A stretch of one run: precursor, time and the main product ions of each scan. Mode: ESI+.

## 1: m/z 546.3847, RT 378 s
idx	Mass	Intensity
1	531.3843	17
2	530.3754	40
3	529.3727	100
4	529.1882	10
5	414.8244	10
6	404.2381	14
7	403.2336	29
8	335.2612	17
9	255.1597	11
10	247.2107	14
11	221.1368	14
12	177.1165	18
13	165.0931	13
14	133.0844	13

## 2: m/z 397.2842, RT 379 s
idx	Mass	Intensity
1	292.2337	4
2	273.1607	6
3	272.1576	20
4	271.1553	100
5	263.1350	5
6	227.1279	7
7	209.1182	13
8	207.1021	7
9	165.0896	24
10	145.0661	4
11	141.9360	4
12	133.0852	7
13	133.0652	4
14	121.0658	12

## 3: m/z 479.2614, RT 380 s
idx	Mass	Intensity
1	477.4078	59
2	477.2718	100
3	420.1885	67
4	363.2901	61
5	359.2126	66
6	334.1897	67
7	321.1819	59
8	303.1635	67
9	280.2588	70
10	249.1505	55
11	162.9668	64
12	136.0752	67
13	134.0976	63
14	133.0901	57

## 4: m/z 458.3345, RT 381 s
idx	Mass	Intensity
1	443.3286	5
2	442.3233	38
3	441.3210	79
4	317.1862	5
5	316.1841	23
6	315.1811	100
7	291.2308	7
8	247.2069	17
9	209.1172	4
10	177.1125	4
11	165.0914	8
12	163.1067	4
13	133.0862	7
14	121.0648	13

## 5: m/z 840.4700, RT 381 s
idx	Mass	Intensity
1	599.3242	26
2	598.3339	20
3	571.2954	55
4	513.2797	22
5	495.2625	31
6	444.1949	67
7	444.1360	21
8	397.3039	100
9	360.1512	31
10	359.1409	59
11	355.2577	23
12	331.1408	27
13	243.1681	37
14	156.1004	32

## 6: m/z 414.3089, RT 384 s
idx	Mass	Intensity
1	414.3137	3
2	399.2993	5
3	398.2957	16
4	397.2954	36
5	291.2306	3
6	272.1570	15
7	271.1544	100
8	247.2057	5
9	177.1113	5
10	165.0918	8
11	121.0641	10

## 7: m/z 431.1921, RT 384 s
idx	Mass	Intensity
1	407.3161	47
2	361.3088	41
3	347.1700	48
4	273.1449	38
5	269.1046	41
6	266.0965	39
7	258.1321	42
8	226.9477	54
9	225.0958	40
10	207.1250	50
11	206.1236	39
12	205.1207	100
13	197.1354	38
14	176.1122	41

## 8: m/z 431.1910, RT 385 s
idx	Mass	Intensity
1	429.2402	21
2	375.4484	20
3	327.2159	23
4	324.6721	22
5	304.1343	20
6	263.1313	20
7	247.0784	21
8	206.1238	28
9	205.1212	100
10	201.1626	19
11	172.0868	20
12	158.0754	21
13	149.0237	20
14	133.0705	23

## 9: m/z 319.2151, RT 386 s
idx	Mass	Intensity
1	317.2058	100
2	316.0030	28
3	303.2294	31
4	283.2586	33
5	239.1292	28
6	208.9133	38
7	195.1205	34
8	183.1347	38
9	163.1117	29
10	161.0216	29
11	159.0829	31
12	151.1106	35
13	149.0335	31
14	114.0036	40

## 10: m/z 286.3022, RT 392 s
idx	Mass	Intensity
1	284.3285	100
2	284.1607	68
3	272.2680	77
4	271.1347	65
5	258.2446	55
6	240.2726	57
7	221.0450	71
8	220.9326	72
9	187.1669	74
10	144.1140	66
11	135.1137	72
12	116.1043	65
13	109.1024	60
14	102.8565	62

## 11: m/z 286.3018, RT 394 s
idx	Mass	Intensity
1	284.3243	100
2	284.1606	57
3	271.1984	60
4	269.2225	60
5	266.1683	72
6	244.1252	63
7	230.0616	73
8	166.9774	69
9	161.1707	71
10	160.0937	65
11	153.1283	61
12	148.1215	56
13	146.9950	63
14	111.0798	61

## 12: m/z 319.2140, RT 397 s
idx	Mass	Intensity
1	317.2375	27
2	317.2079	100
3	317.1078	32
4	316.2295	40
5	303.9299	28
6	298.1360	26
7	277.1659	26
8	272.1692	29
9	272.1396	26
10	258.9388	26
11	201.0104	29
12	169.0979	27
13	147.0842	31
14	96.0891	26

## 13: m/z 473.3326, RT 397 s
idx	Mass	Intensity
1	471.3011	100
2	455.3706	55
3	449.2457	51
4	407.1438	56
5	347.2297	48
6	315.1843	51
7	291.2150	55
8	263.0314	52
9	217.1037	63
10	200.0643	59
11	197.1412	47
12	196.1142	49
13	165.0900	48
14	133.9733	67

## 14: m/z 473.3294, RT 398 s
idx	Mass	Intensity
1	471.3292	97
2	471.2690	87
3	456.3372	85
4	449.2378	85
5	413.2611	98
6	401.0869	92
7	397.3095	95
8	352.6910	100
9	298.3319	83
10	270.9819	82
11	249.1380	82
12	200.9567	83
13	163.0787	88
14	142.0499	82

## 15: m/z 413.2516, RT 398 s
idx	Mass	Intensity
1	411.3523	10
2	398.2982	9
3	397.2942	42
4	370.2610	8
5	353.2855	8
6	352.2838	7
7	271.1538	100
8	269.1080	8
9	213.0731	9
10	166.9902	8
11	147.0817	12
12	133.0843	9
13	128.0647	10
14	121.0672	9

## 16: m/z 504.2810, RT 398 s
idx	Mass	Intensity
1	502.3708	88
2	501.3823	47
3	485.3437	100
4	468.3289	47
5	456.2049	44
6	434.2186	45
7	420.3926	49
8	370.2648	43
9	360.2130	67
10	354.1389	46
11	243.1228	59
12	217.1066	53
13	166.0426	43
14	111.0440	49

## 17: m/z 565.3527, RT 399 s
idx	Mass	Intensity
1	562.5650	67
2	527.2819	69
3	510.1498	81
4	510.0014	68
5	495.2694	100
6	479.2426	65
7	471.3096	75
8	450.3014	64
9	443.1802	82
10	393.1396	69
11	336.2193	96
12	310.1157	64
13	273.2207	64
14	257.9789	69

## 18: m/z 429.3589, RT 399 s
idx	Mass	Intensity
1	426.3341	100
2	413.2945	32
3	412.2958	47
4	411.3668	53
5	398.2780	35
6	294.9387	32
7	263.1831	34
8	226.9539	41
9	177.1173	32
10	159.0679	40
11	158.9700	31
12	155.0848	32
13	143.0883	32
14	121.1170	46

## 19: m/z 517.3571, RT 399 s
idx	Mass	Intensity
1	515.2958	54
2	499.3679	100
3	455.3238	45
4	454.1610	75
5	399.1363	56
6	385.1780	47
7	376.2164	49
8	359.1939	77
9	227.1278	47
10	226.1003	61
11	217.1036	100
12	210.0886	45
13	180.1068	42
14	121.1038	42

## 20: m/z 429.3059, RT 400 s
idx	Mass	Intensity
1	427.4056	74
2	427.2637	95
3	426.2564	60
4	411.3041	79
5	389.3689	59
6	385.1823	100
7	341.3845	57
8	340.6862	57
9	327.3208	62
10	293.1405	55
11	285.1814	57
12	271.1480	63
13	239.1479	55
14	147.1219	72

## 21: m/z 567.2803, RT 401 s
idx	Mass	Intensity
1	565.3703	100
2	539.2579	8
3	494.2668	17
4	493.2576	5
5	480.2465	5
6	479.2440	15
7	476.2625	8
8	465.2254	5
9	437.2598	5
10	435.2578	7
11	422.2435	10
12	421.2369	18
13	362.9219	5
14	226.9543	6

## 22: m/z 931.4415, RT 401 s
idx	Mass	Intensity
1	929.4037	42
2	928.0405	42
3	868.0708	42
4	860.4407	44
5	853.8114	43
6	768.8135	46
7	747.3608	52
8	746.3670	100
9	648.3172	49
10	587.4233	42
11	366.2933	47
12	366.2019	64
13	362.9341	51
14	226.9504	41

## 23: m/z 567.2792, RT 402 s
idx	Mass	Intensity
1	565.3690	100
2	539.2578	5
3	507.2766	8
4	495.2685	8
5	494.2671	21
6	480.2477	8
7	479.2424	12
8	466.2306	7
9	465.2287	9
10	451.2134	6
11	435.2563	7
12	422.2448	10
13	421.2391	20
14	407.2277	6

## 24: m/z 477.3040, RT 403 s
idx	Mass	Intensity
1	475.3052	100
2	454.3263	64
3	434.7951	52
4	421.3071	55
5	419.1571	49
6	410.2012	61
7	377.1665	52
8	338.1853	56
9	285.2449	55
10	253.0428	49
11	186.0629	55
12	171.0781	50
13	156.0750	52
14	111.0429	49

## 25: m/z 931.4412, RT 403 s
idx	Mass	Intensity
1	907.0318	44
2	901.5321	38
3	874.4374	44
4	859.4555	56
5	804.0764	42
6	780.8890	44
7	747.3890	65
8	746.3680	100
9	588.2556	98
10	486.2956	44
11	312.3028	38
12	265.9604	40
13	226.9509	44
14	198.1147	38

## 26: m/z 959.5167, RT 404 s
idx	Mass	Intensity
1	894.9005	80
2	872.3621	76
3	797.4881	74
4	742.2514	74
5	576.3992	93
6	564.2139	85
7	546.0731	100
8	497.0029	83
9	474.1180	74
10	465.2035	76
11	433.1496	91
12	412.1789	91
13	321.2392	96
14	280.8758	81

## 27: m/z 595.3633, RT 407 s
idx	Mass	Intensity
1	561.9479	5
2	508.3409	4
3	477.8569	4
4	378.3083	4
5	322.2784	4
6	311.2563	4
7	310.2057	24
8	309.2046	100
9	309.1253	5
10	269.2294	5
11	229.1603	4
12	206.0330	4
13	197.0549	4
14	98.0381	5

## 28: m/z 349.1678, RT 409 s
idx	Mass	Intensity
1	347.2561	6
2	347.2073	3
3	325.2396	3
4	311.2067	6
5	310.2090	11
6	309.2036	100
7	304.1940	4
8	300.9194	4
9	270.3177	3
10	221.1487	3
11	219.0937	4
12	199.1749	4
13	154.1570	3
14	111.1218	3

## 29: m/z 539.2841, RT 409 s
idx	Mass	Intensity
1	537.3154	90
2	536.4803	75
3	536.3236	65
4	508.2826	72
5	507.2773	100
6	463.2816	85
7	451.2536	65
8	435.2539	81
9	434.2594	96
10	421.2385	93
11	407.2126	61
12	200.9542	46
13	188.2167	50
14	133.9896	56

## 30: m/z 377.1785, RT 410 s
idx	Mass	Intensity
1	375.3177	10
2	375.2469	9
3	374.3241	5
4	353.1660	5
5	329.1905	8
6	310.2084	19
7	309.2032	100
8	309.1367	5
9	287.3328	5
10	238.0903	5
11	221.0656	5
12	194.0740	5
13	179.1839	5
14	149.0068	5

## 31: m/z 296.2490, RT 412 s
idx	Mass	Intensity
1	272.2318	80
2	257.2610	85
3	224.1924	95
4	209.1553	78
5	181.1554	77
6	160.1411	87
7	158.9602	80
8	156.0654	85
9	142.0843	98
10	139.0772	88
11	121.1062	75
12	111.1155	75
13	111.0462	100
14	107.0810	78

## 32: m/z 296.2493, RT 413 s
idx	Mass	Intensity
1	294.2415	34
2	257.2517	100
3	257.1616	31
4	255.2504	34
5	235.1456	31
6	230.1825	30
7	224.1746	31
8	223.1716	46
9	220.2115	32
10	185.1251	38
11	160.1333	66
12	159.1434	33
13	142.0855	69
14	127.1117	76

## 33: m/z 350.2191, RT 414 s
idx	Mass	Intensity
1	348.2989	3
2	339.2773	3
3	333.2487	5
4	317.7180	4
5	310.2096	16
6	309.2039	100
7	291.2323	4
8	270.3177	3
9	251.1054	3
10	236.9311	4
11	216.1081	4
12	193.0884	4
13	144.0757	4
14	111.1323	3

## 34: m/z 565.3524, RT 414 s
idx	Mass	Intensity
1	545.3990	22
2	533.2490	19
3	430.4988	19
4	402.3486	30
5	386.1984	20
6	385.3385	28
7	384.3283	24
8	383.3285	100
9	382.2935	24
10	322.1888	20
11	309.1985	22
12	243.1219	20
13	214.1203	21
14	189.1323	26

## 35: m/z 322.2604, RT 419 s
idx	Mass	Intensity
1	320.2278	100
2	305.2474	61
3	301.1852	29
4	301.1092	24
5	275.0927	22
6	217.9228	23
7	201.0388	25
8	191.1768	23
9	179.1415	22
10	150.0631	23
11	139.0608	22
12	137.0895	25
13	131.0321	28
14	121.0996	23

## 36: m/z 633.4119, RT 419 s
idx	Mass	Intensity
1	631.5036	84
2	631.4164	79
3	630.9261	82
4	629.7794	67
5	426.8484	84
6	349.1753	78
7	345.2468	69
8	333.2850	78
9	309.2007	96
10	300.0741	88
11	226.9567	90
12	196.0949	84
13	188.0665	71
14	133.0743	100

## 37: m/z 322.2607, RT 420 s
idx	Mass	Intensity
1	320.2207	100
2	310.0847	27
3	297.0551	32
4	288.1433	33
5	279.0464	36
6	269.2227	32
7	247.0351	29
8	213.1635	27
9	195.1125	30
10	176.9773	30
11	171.0263	28
12	159.1159	36
13	149.0240	34
14	113.9953	31

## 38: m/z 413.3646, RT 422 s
idx	Mass	Intensity
1	411.2524	14
2	397.3828	13
3	396.3709	13
4	395.3677	92
5	273.2180	12
6	271.1549	100
7	231.1721	16
8	215.1804	19
9	187.1472	12
10	177.1133	17
11	173.1334	16
12	165.0899	23
13	159.1154	28
14	121.0678	12

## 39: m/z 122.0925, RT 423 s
idx	Mass	Intensity
1	122.0964	100
2	120.0813	4
3	108.0739	4
4	107.0726	14
5	104.0082	5
6	97.9875	5
7	66.0294	5

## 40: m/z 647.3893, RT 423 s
idx	Mass	Intensity
1	645.3094	82
2	586.4339	84
3	559.4128	80
4	485.3535	100
5	475.3328	93
6	462.3327	84
7	458.2468	86
8	437.3311	80
9	428.3879	84
10	301.1474	95
11	192.9448	91
12	173.0023	84
13	119.0824	80
14	107.0831	91

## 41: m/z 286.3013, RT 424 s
idx	Mass	Intensity
1	284.3325	100
2	284.2967	36
3	265.2509	21
4	203.1242	21
5	201.1831	24
6	199.1756	26
7	191.1772	37
8	190.2236	24
9	136.1245	21
10	125.1029	21
11	121.1041	23
12	118.0965	24
13	113.9700	22
14	102.0650	22

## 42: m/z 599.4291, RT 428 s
idx	Mass	Intensity
1	597.4413	48
2	597.3729	43
3	597.2819	48
4	596.3868	56
5	583.4298	53
6	540.1739	44
7	386.1242	42
8	347.2040	44
9	311.2549	56
10	310.2001	62
11	309.2064	100
12	291.1880	41
13	248.0588	43
14	173.0806	41

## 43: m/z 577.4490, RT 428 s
idx	Mass	Intensity
1	575.4041	11
2	575.2518	13
3	416.4199	25
4	415.4157	55
5	397.4054	38
6	381.4008	11
7	380.3940	26
8	379.3930	100
9	363.3930	13
10	361.3783	35
11	195.2097	17
12	167.1781	13
13	123.1178	15
14	111.1165	13

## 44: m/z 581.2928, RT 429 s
idx	Mass	Intensity
1	554.2827	50
2	553.2794	62
3	507.2753	64
4	495.2719	80
5	494.2640	94
6	493.2575	83
7	477.2607	38
8	422.2417	51
9	421.2374	100
10	416.4159	41
11	415.4162	33
12	398.4072	35
13	380.3947	96
14	379.3939	76

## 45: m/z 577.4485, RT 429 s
idx	Mass	Intensity
1	553.2818	17
2	494.2615	12
3	479.2447	10
4	421.2380	15
5	416.4203	24
6	415.4150	55
7	398.4058	10
8	397.4035	22
9	380.3960	43
10	379.3928	100
11	361.3815	23
12	349.3822	10
13	111.1168	16
14	109.1010	16

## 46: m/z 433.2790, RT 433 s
idx	Mass	Intensity
1	431.3976	38
2	431.2057	33
3	430.3466	34
4	415.2530	36
5	389.3064	36
6	379.3463	43
7	372.9740	33
8	308.2148	36
9	305.1459	37
10	288.9378	41
11	263.1577	34
12	226.9487	100
13	210.0890	32
14	174.0246	42

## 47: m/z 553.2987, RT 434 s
idx	Mass	Intensity
1	551.3560	96
2	551.2642	100
3	511.4236	20
4	508.2816	20
5	507.2750	55
6	494.3452	19
7	435.2517	42
8	434.2543	20
9	422.2398	30
10	419.2191	34
11	406.2214	21
12	309.2093	22
13	265.2441	18
14	245.0374	19

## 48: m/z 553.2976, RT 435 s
idx	Mass	Intensity
1	551.3499	64
2	551.2631	100
3	550.6279	20
4	508.2804	16
5	507.2790	41
6	436.2590	18
7	434.2419	30
8	421.2366	57
9	319.6614	17
10	303.9199	17
11	299.1511	17
12	212.9224	15
13	156.1003	14
14	142.0620	16

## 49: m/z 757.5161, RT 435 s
idx	Mass	Intensity
1	755.4575	100
2	738.5483	37
3	737.4022	40
4	708.3022	46
5	652.2152	37
6	627.1007	49
7	626.3235	37
8	592.8414	39
9	432.2683	47
10	350.2665	40
11	300.0674	43
12	226.9603	50
13	136.0778	43
14	113.0962	38

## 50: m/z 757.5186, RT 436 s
idx	Mass	Intensity
1	755.4592	100
2	754.4902	44
3	714.4910	49
4	663.4135	46
5	508.4484	52
6	484.2030	46
7	414.3072	52
8	370.2347	43
9	369.4540	45
10	369.2321	52
11	365.1632	46
12	270.9889	48
13	239.9766	53
14	224.1359	44

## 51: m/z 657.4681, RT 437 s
idx	Mass	Intensity
1	653.4049	78
2	652.4590	88
3	617.4095	83
4	589.6959	93
5	552.2528	83
6	494.2742	85
7	402.1443	73
8	348.2767	80
9	335.1514	85
10	293.9249	83
11	293.0010	70
12	253.2133	70
13	173.0728	100
14	121.1150	88

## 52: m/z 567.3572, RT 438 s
idx	Mass	Intensity
1	565.3706	100
2	565.3242	28
3	564.3063	22
4	535.3480	22
5	520.8135	19
6	505.3468	20
7	455.2606	25
8	434.9202	21
9	424.2825	20
10	371.2232	20
11	247.1351	19
12	220.0922	43
13	218.9404	24
14	191.1410	21

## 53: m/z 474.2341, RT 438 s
idx	Mass	Intensity
1	471.2852	9
2	457.3607	9
3	440.2727	27
4	439.2824	36
5	438.2726	100
6	412.1346	9
7	404.4662	9
8	402.2978	12
9	314.9959	9
10	245.1120	9
11	243.1748	8
12	177.1175	14
13	170.0932	8
14	154.0952	10

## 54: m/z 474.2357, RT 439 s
idx	Mass	Intensity
1	471.2924	4
2	441.2741	4
3	440.2719	30
4	439.9233	3
5	439.2783	31
6	438.2749	100
7	413.2628	3
8	403.6663	3
9	402.2924	6
10	211.2125	3

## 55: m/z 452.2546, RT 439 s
idx	Mass	Intensity
1	449.3229	36
2	436.2552	31
3	434.2583	60
4	423.2428	28
5	422.2371	34
6	421.2450	36
7	420.2413	49
8	400.2833	25
9	398.2815	35
10	386.2649	47
11	385.2661	24
12	384.2650	100
13	363.3060	22
14	120.1045	28

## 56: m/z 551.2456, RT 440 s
idx	Mass	Intensity
1	549.3403	100
2	547.7957	41
3	523.2751	88
4	519.5065	39
5	463.2122	52
6	451.2461	66
7	449.2033	38
8	422.2478	39
9	407.2086	42
10	398.1953	48
11	352.9084	49
12	336.2563	38
13	243.1376	41
14	227.0862	42

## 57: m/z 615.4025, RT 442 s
idx	Mass	Intensity
1	613.3384	27
2	573.1663	22
3	498.3542	24
4	398.2676	22
5	373.2015	23
6	350.1518	21
7	319.2531	20
8	319.2230	100
9	315.1205	20
10	313.0677	25
11	309.3254	22
12	203.0591	20
13	162.0542	20
14	130.0887	23

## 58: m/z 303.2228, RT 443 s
idx	Mass	Intensity
1	301.1838	49
2	301.1263	100
3	267.2092	78
4	266.1107	50
5	243.2127	58
6	239.1886	53
7	233.1546	65
8	221.1599	51
9	193.1249	47
10	189.1657	80
11	175.1489	52
12	159.1187	66
13	119.0855	69
14	105.0709	50

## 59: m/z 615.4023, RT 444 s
idx	Mass	Intensity
1	613.3431	33
2	599.2748	24
3	596.4330	22
4	512.2929	21
5	404.8631	29
6	357.1476	26
7	319.2252	100
8	311.1337	24
9	301.1441	23
10	203.0503	37
11	186.0906	26
12	175.0790	25
13	173.0390	25
14	105.0684	22

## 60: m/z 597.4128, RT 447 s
idx	Mass	Intensity
1	595.3878	100
2	595.3170	34
3	594.3726	34
4	555.2565	18
5	510.1208	18
6	413.3855	18
7	408.3151	20
8	399.3589	30
9	357.3273	18
10	301.1448	21
11	252.2113	23
12	244.0143	18
13	241.0762	19
14	226.9542	27

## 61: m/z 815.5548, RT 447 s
idx	Mass	Intensity
1	813.4948	81
2	813.3416	39
3	812.4960	100
4	739.4055	39
5	642.4351	43
6	616.3102	56
7	615.4904	42
8	548.9858	51
9	522.1516	44
10	461.3418	40
11	270.9865	42
12	259.9561	42
13	254.0635	38
14	128.9519	38

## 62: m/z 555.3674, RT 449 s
idx	Mass	Intensity
1	553.3138	92
2	553.2733	72
3	552.4178	59
4	552.3623	100
5	499.3143	61
6	440.2562	79
7	418.2793	60
8	304.1947	61
9	295.6819	60
10	218.0967	67
11	205.0633	57
12	203.0676	69
13	125.0584	56
14	107.0504	65

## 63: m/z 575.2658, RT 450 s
idx	Mass	Intensity
1	539.3019	42
2	517.3461	42
3	495.3712	82
4	412.2447	49
5	405.2862	83
6	404.2786	49
7	273.1790	51
8	267.1646	77
9	248.0926	42
10	167.0886	44
11	166.0865	100
12	138.0912	41
13	135.0439	66
14	123.0878	46

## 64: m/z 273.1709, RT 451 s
idx	Mass	Intensity
1	271.3206	17
2	258.1675	13
3	248.2356	30
4	238.7487	13
5	232.2288	13
6	230.2190	100
7	229.2177	31
8	212.2102	28
9	211.2015	20
10	160.1270	13
11	134.1097	16
12	126.1022	16
13	109.1027	12
14	97.0634	14

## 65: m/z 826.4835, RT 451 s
idx	Mass	Intensity
1	632.3343	15
2	631.3334	19
3	630.3290	71
4	577.2808	11
5	517.2637	10
6	516.2622	25
7	515.2659	100
8	459.2427	11
9	406.1728	8
10	388.1677	9
11	375.3073	9
12	374.3012	9
13	366.1823	20
14	334.1583	8

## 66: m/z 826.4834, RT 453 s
idx	Mass	Intensity
1	632.3315	15
2	631.3330	35
3	630.3295	91
4	533.2717	8
5	517.2639	11
6	516.2649	32
7	515.2667	100
8	493.2888	10
9	459.2375	11
10	406.1736	12
11	388.1674	7
12	366.1833	14
13	334.1570	8
14	281.1318	7

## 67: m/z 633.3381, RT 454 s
idx	Mass	Intensity
1	631.4550	99
2	631.3883	100
3	631.2812	52
4	630.4059	55
5	613.4951	49
6	589.3804	47
7	512.3453	85
8	511.3417	46
9	487.2658	52
10	477.2840	48
11	414.3124	47
12	399.2481	45
13	363.1819	45
14	273.1858	73

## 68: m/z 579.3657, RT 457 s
idx	Mass	Intensity
1	576.3826	29
2	574.2344	28
3	537.4088	32
4	535.3893	100
5	517.3853	88
6	465.3942	28
7	445.3335	53
8	436.3089	29
9	420.3048	28
10	418.2998	39
11	407.2941	30
12	359.1653	27
13	282.2828	28
14	267.1671	28

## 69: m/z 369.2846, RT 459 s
idx	Mass	Intensity
1	367.3919	65
2	359.2532	66
3	357.7933	69
4	354.3011	66
5	342.2351	66
6	341.2271	68
7	325.3192	71
8	323.2263	100
9	321.2829	66
10	301.2065	66
11	165.1672	78
12	150.0293	74
13	149.0194	66
14	137.1410	78

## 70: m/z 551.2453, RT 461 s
idx	Mass	Intensity
1	549.3777	100
2	549.3139	94
3	537.8934	35
4	533.2571	71
5	523.2683	43
6	464.2165	49
7	463.2190	48
8	461.2612	63
9	432.2381	37
10	368.1748	33
11	359.0598	32
12	270.0700	32
13	146.0537	35
14	116.0789	39

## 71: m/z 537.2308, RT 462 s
idx	Mass	Intensity
1	535.3216	72
2	510.2783	30
3	509.2586	100
4	508.2507	63
5	494.5368	30
6	480.2079	30
7	473.4485	32
8	404.2556	29
9	309.2837	30
10	261.7109	32
11	250.1044	45
12	238.1066	29
13	224.1217	34
14	209.1848	31

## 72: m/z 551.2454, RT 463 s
idx	Mass	Intensity
1	549.4911	11
2	549.3735	100
3	549.3198	11
4	549.2484	11
5	543.3301	11
6	534.2563	13
7	533.2550	30
8	523.2640	17
9	483.1703	13
10	476.6755	12
11	446.2668	13
12	433.2483	11
13	413.1304	11
14	283.1695	13

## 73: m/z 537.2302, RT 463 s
idx	Mass	Intensity
1	535.3244	86
2	522.2468	55
3	509.2553	100
4	493.3292	85
5	482.2882	52
6	481.3621	53
7	435.2128	65
8	433.3376	56
9	422.2040	66
10	393.3583	47
11	309.9138	47
12	265.2253	59
13	225.1089	52
14	188.0725	52

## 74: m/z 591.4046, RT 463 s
idx	Mass	Intensity
1	589.4541	6
2	589.3637	6
3	549.2467	5
4	430.3838	5
5	429.3703	9
6	412.3655	47
7	411.4818	5
8	411.3624	100
9	364.1762	6
10	317.1233	6
11	191.0564	7
12	157.1019	5
13	149.1022	5
14	134.1075	5

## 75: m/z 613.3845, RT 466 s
idx	Mass	Intensity
1	611.4630	49
2	611.3286	100
3	610.5026	59
4	599.4017	55
5	473.9207	49
6	361.4243	49
7	357.1467	46
8	334.1987	53
9	319.2255	51
10	290.1713	49
11	285.0145	48
12	281.1005	44
13	273.1793	45
14	203.0479	51

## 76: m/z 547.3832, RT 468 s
idx	Mass	Intensity
1	545.4089	13
2	544.3840	10
3	522.2544	7
4	461.1965	7
5	421.2497	7
6	330.2011	15
7	329.1970	22
8	312.1921	30
9	311.1884	100
10	304.7159	9
11	294.1842	8
12	293.1782	80
13	213.1816	8
14	116.0725	7

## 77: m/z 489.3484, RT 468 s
idx	Mass	Intensity
1	476.9756	76
2	473.4336	70
3	470.3878	69
4	413.2601	77
5	390.3034	63
6	376.2777	74
7	366.2567	57
8	364.2599	54
9	341.2020	59
10	299.2140	56
11	298.2165	58
12	237.2323	100
13	207.0976	59
14	130.1615	53

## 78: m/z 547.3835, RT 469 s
idx	Mass	Intensity
1	545.4150	7
2	526.7000	5
3	521.2422	7
4	464.3261	5
5	356.1885	6
6	329.1988	23
7	313.1880	6
8	312.1912	16
9	311.1891	100
10	294.1835	12
11	293.1798	84
12	232.0956	6
13	178.0810	5
14	153.1758	5

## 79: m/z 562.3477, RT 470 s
idx	Mass	Intensity
1	560.4366	36
2	560.4026	18
3	559.4334	40
4	559.3945	58
5	487.4007	13
6	435.3160	14
7	329.1658	14
8	327.1614	23
9	326.1542	30
10	322.1364	12
11	311.1570	18
12	309.1490	56
13	308.1454	100
14	256.0785	13

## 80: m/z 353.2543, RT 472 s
idx	Mass	Intensity
1	351.2335	62
2	351.1935	67
3	333.2740	78
4	313.8398	53
5	312.1523	72
6	311.1498	100
7	308.1400	69
8	305.2477	47
9	296.2971	49
10	293.1819	93
11	255.1814	47
12	195.1466	51
13	173.0316	59
14	127.1145	44

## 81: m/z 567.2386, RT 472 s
idx	Mass	Intensity
1	549.2499	84
2	525.2732	56
3	524.2675	59
4	523.2635	100
5	497.1458	57
6	466.2410	48
7	450.2378	67
8	440.2267	55
9	371.2379	50
10	350.2976	84
11	349.2145	55
12	239.1397	56
13	231.1715	56
14	164.0738	48

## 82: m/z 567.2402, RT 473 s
idx	Mass	Intensity
1	565.4598	35
2	549.2529	70
3	539.2636	59
4	523.2701	100
5	523.2366	37
6	503.2447	38
7	495.2760	67
8	476.2198	40
9	465.2253	46
10	435.2135	42
11	430.9219	32
12	421.2263	46
13	402.2056	31
14	217.1282	33

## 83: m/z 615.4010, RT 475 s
idx	Mass	Intensity
1	613.4642	100
2	613.4169	40
3	613.3403	28
4	595.2971	15
5	546.3912	15
6	517.7538	15
7	513.3301	23
8	367.1862	16
9	247.2015	17
10	245.0566	14
11	240.1252	15
12	215.1764	15
13	203.0549	61
14	124.0723	18

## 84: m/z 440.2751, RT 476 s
idx	Mass	Intensity
1	438.7027	34
2	437.2361	66
3	404.3070	71
4	404.0877	46
5	380.3832	35
6	373.2094	100
7	361.3324	40
8	307.1735	33
9	260.2996	44
10	217.1664	33
11	202.0680	33
12	199.2097	40
13	188.0372	37
14	145.1005	33

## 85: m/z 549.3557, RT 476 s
idx	Mass	Intensity
1	547.1718	54
2	546.3978	68
3	522.3245	54
4	481.2664	49
5	421.2358	54
6	330.6502	65
7	299.1968	50
8	287.1520	60
9	279.2186	65
10	258.1209	51
11	257.2264	61
12	171.0608	100
13	138.1359	52
14	107.0835	48

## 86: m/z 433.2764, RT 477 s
idx	Mass	Intensity
1	431.3848	52
2	417.3035	58
3	413.3533	50
4	411.2439	42
5	403.0203	42
6	375.2347	42
7	340.3387	47
8	311.2815	50
9	311.1626	46
10	226.9507	100
11	201.1666	39
12	176.1449	41
13	158.9672	51
14	145.1029	47

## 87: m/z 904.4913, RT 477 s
idx	Mass	Intensity
1	711.3215	28
2	708.3430	100
3	595.2833	42
4	594.2785	34
5	593.2754	88
6	571.2879	32
7	560.2244	30
8	537.2570	29
9	399.3651	35
10	377.2922	30
11	359.1429	41
12	311.2574	36
13	242.1713	31
14	197.1366	31

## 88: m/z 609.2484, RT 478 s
idx	Mass	Intensity
1	592.2557	56
2	591.2581	61
3	577.2445	48
4	559.2309	75
5	550.2523	55
6	531.2424	85
7	521.2576	48
8	515.2543	100
9	503.2502	66
10	487.2058	54
11	485.2359	65
12	477.2214	50
13	459.2107	45
14	161.1209	42

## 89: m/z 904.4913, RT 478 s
idx	Mass	Intensity
1	863.4661	55
2	753.1271	66
3	709.3496	99
4	708.3392	100
5	594.2778	72
6	593.2787	83
7	487.3364	52
8	466.1821	56
9	444.1948	90
10	406.2067	68
11	374.1676	52
12	301.2209	53
13	298.1375	53
14	283.2668	69

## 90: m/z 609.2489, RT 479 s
idx	Mass	Intensity
1	578.2473	52
2	560.2422	72
3	559.2292	81
4	550.2573	99
5	541.2164	52
6	531.2399	61
7	517.2208	61
8	516.2435	53
9	515.2418	77
10	503.2415	88
11	499.2025	58
12	487.2176	56
13	485.2378	100
14	477.2214	52

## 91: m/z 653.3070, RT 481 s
idx	Mass	Intensity
1	651.4459	88
2	610.3465	100
3	609.3501	67
4	607.3323	77
5	583.3081	92
6	579.3134	79
7	493.2637	64
8	466.2274	88
9	349.2115	81
10	294.1104	83
11	255.2229	65
12	226.9612	73
13	175.1086	69
14	146.0562	64

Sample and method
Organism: Cyanobacteria
Mass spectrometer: maXis
Preparation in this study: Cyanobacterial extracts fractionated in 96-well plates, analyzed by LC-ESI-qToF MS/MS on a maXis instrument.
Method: LC-ESI-qToF MS/MS, maXis
Data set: Cyanobacteria
